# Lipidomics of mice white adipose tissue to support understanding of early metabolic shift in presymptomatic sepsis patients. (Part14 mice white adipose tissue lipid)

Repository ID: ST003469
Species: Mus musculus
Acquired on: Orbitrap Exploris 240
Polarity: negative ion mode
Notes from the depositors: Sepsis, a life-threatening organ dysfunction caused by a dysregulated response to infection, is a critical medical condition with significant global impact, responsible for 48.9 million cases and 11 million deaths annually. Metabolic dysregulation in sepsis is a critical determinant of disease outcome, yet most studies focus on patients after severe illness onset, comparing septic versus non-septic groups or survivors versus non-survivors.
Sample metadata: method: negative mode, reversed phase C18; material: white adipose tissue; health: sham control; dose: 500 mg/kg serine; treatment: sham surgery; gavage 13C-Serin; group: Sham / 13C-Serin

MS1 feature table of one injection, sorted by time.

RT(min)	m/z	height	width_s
14.58	1115.212	2.4e5	9
14.58	1118.211	1.9e5	6
14.59	1332.171	6.8e5	4
14.59	1350.232	6.7e5	4
14.59	1331.305	6.2e5	4
14.59	1330.172	4.4e5	5
14.59	1025.161	3.6e5	10
14.59	1360.260	3.1e5	4
14.59	1427.339	1.7e5	3
14.60	1381.305	2.1e5	4
14.60	748.402	2.0e5	4
14.61	1097.201	8.8e5	7
14.61	1301.245	4.8e5	6
14.61	1101.198	3.6e5	6
14.61	1223.228	3.4e5	6
14.63	697.610	2.5e5	3
14.64	670.591	3.4e5	4
14.65	446.905	2.4e5	46
14.66	1486.354	1.3e6	5
14.66	1293.224	1.3e6	4
14.66	240.058	1.0e6	3
14.66	1174.290	9.6e5	3
14.66	1173.290	8.1e5	3
14.66	241.056	7.3e5	3
14.66	203.087	5.3e5	4
14.66	387.097	4.6e5	3
14.66	298.047	4.5e5	3
14.66	1495.363	3.2e5	3
14.66	951.234	3.2e5	4
14.66	1471.560	3.0e5	3
14.66	877.214	2.5e5	4
14.66	1099.273	2.4e5	3
14.66	299.044	2.4e5	3
14.66	1469.609	2.3e5	3
14.66	1247.305	2.3e5	3
14.66	508.876	2.0e5	48
14.66	1483.343	1.9e5	5
14.66	1379.230	1.6e5	10
14.68	1312.185	4.4e5	3
14.68	1235.149	2.8e5	5
14.68	1025.252	2.1e5	3
14.68	203.074	1.7e5	4
14.71	743.139	1.1e6	7
14.73	1298.172	4.0e5	3
14.73	746.138	2.9e5	7
14.73	1436.210	2.2e5	9
14.73	1297.171	2.1e5	2
14.73	1451.263	1.9e5	6
14.74	1312.208	4.1e5	9
14.74	1499.157	2.2e5	14
14.75	713.574	3.7e5	3
14.75	784.403	2.8e5	5
14.75	794.432	2.1e5	4
14.75	261.892	2.0e5	7
14.75	1430.117	1.7e5	11
14.75	1434.213	1.7e5	20
14.76	786.400	3.1e5	4
14.76	225.897	1.6e5	10
14.76	215.868	1.6e5	7
14.76	221.842	1.5e5	7
14.77	219.845	2.0e5	7
14.78	1174.291	3.8e5	4
14.78	207.837	1.9e5	8
14.80	1173.289	3.0e5	4
14.80	205.840	1.7e5	8
14.81	1301.246	5.1e5	7
14.81	1324.143	2.2e5	3
14.81	1322.141	1.7e5	3
14.82	1225.226	5.2e5	5
14.82	875.145	3.3e5	7
14.82	1223.227	3.0e5	5
14.82	803.105	2.5e5	7
14.82	805.104	1.8e5	7
14.83	1416.221	1.2e6	3
14.83	1097.201	9.5e5	7
14.83	1414.224	7.0e5	3
14.83	1406.192	4.9e5	3
14.83	1405.327	4.3e5	3
14.83	1424.251	3.7e5	3
14.83	1313.211	3.2e5	9
14.84	1456.320	2.6e5	3
14.85	1085.128	5.2e5	6
14.85	1440.193	4.8e5	21
14.85	1025.162	4.1e5	7
14.85	1367.147	3.0e5	5
14.85	804.106	1.9e5	7
14.85	1455.322	1.5e5	4
14.86	1371.150	2.8e5	5
14.86	1025.249	1.7e5	4
14.87	224.027	1.3e6	4
14.87	297.047	1.3e6	4
14.87	225.025	1.0e6	4
14.87	240.059	3.2e5	4
14.87	241.056	3.0e5	4
14.87	1248.306	2.8e5	3
14.87	951.233	2.5e5	3
14.87	298.046	2.4e5	4
14.87	1490.286	2.2e5	7
14.88	1337.268	1.2e6	15
14.88	684.607	4.3e5	5
14.88	1439.192	3.4e5	22
14.88	1488.290	2.3e5	5
14.89	711.625	2.1e5	4
14.93	1451.262	1.6e5	9
14.93	1376.245	1.6e5	7
14.94	1175.288	2.8e5	8
14.94	219.845	2.0e5	8
14.95	1224.228	1.8e5	5
14.95	1241.277	1.6e5	5
14.96	1303.244	3.2e5	5
14.96	1301.245	2.5e5	5
14.96	461.116	2.5e5	6
14.96	1225.227	2.3e5	5
14.98	1372.196	3.3e5	4
14.98	1371.200	2.2e5	3
14.98	1380.226	1.9e5	13
14.99	261.892	1.8e5	8
15.00	207.837	2.0e5	7
15.00	205.840	1.8e5	8
15.05	743.139	7.0e5	7
15.06	313.078	1.1e6	4
15.06	224.027	8.4e5	3
15.06	297.047	7.4e5	3
15.06	225.025	6.0e5	3
15.06	1277.301	2.7e5	7
15.06	1025.252	1.8e5	4
15.06	240.059	1.8e5	4
15.07	1489.287	2.3e5	15
15.14	207.837	2.0e5	7
15.15	1472.964	1.7e5	8
15.16	1421.949	5.8e5	5
15.16	1443.932	1.6e5	5
15.18	1398.236	9.4e5	6
15.18	261.892	2.5e5	7
15.18	205.840	1.8e5	8
15.18	215.868	1.6e5	7
15.19	219.845	3.1e5	7
15.19	221.842	2.0e5	7
15.19	502.138	1.7e5	7
15.19	263.889	1.6e5	7
15.19	1446.210	1.6e5	3
15.20	1469.946	8.9e5	5
15.21	723.478	1.7e5	5
15.24	239.060	1.1e6	4
15.24	313.078	7.1e5	5
15.24	224.027	5.9e5	4
15.24	297.047	5.2e5	3
15.24	225.025	5.1e5	3
15.24	1025.162	2.1e5	5
15.27	1473.979	1.7e5	5
15.33	207.837	1.8e5	6
15.35	219.845	2.0e5	7
15.35	261.892	1.9e5	7
15.36	205.840	1.9e5	6
15.39	1423.965	2.7e5	5
15.40	239.060	6.9e5	5
15.40	313.078	4.5e5	5
15.40	224.027	3.6e5	3
15.40	225.025	3.0e5	3
15.40	297.047	2.8e5	3
15.44	1449.980	1.3e6	5
15.44	1471.962	3.2e5	5
15.52	207.837	1.9e5	7
15.52	205.840	1.7e5	7
15.56	224.027	2.2e5	3
15.56	297.047	1.9e5	4
15.56	225.025	1.6e5	3
15.66	1451.996	3.2e5	5
15.71	223.028	1.0e6	4
15.85	223.028	1.3e6	5
15.89	205.840	2.9e5	13
15.90	207.837	2.8e5	13
16.12	223.028	8.1e5	5
16.12	294.953	1.7e5	90
16.14	205.840	4.2e5	11
16.15	207.837	4.4e5	11
16.15	219.845	3.3e5	13
16.15	261.892	3.3e5	266
16.15	221.842	2.4e5	12
16.15	491.359	1.6e5	60
16.15	219.892	1.6e5	7
16.16	221.889	1.7e5	7
16.16	217.866	1.5e5	7
16.40	207.837	4.3e5	7
16.40	226.966	2.9e5	9
16.41	206.973	1.1e6	7
16.41	205.840	4.3e5	7
16.41	221.025	3.0e5	7
16.41	239.949	2.5e5	6
16.41	229.921	2.5e5	13
16.41	215.868	2.4e5	27
16.41	263.889	2.1e5	243
16.41	231.918	1.7e5	10
16.41	219.892	1.7e5	6
16.41	221.889	1.6e5	7
19.10	502.138	2.0e5	290
20.04	265.951	2.1e5	199
20.43	333.938	2.4e5	170
20.73	401.925	1.7e5	140
20.92	367.906	2.1e5	157
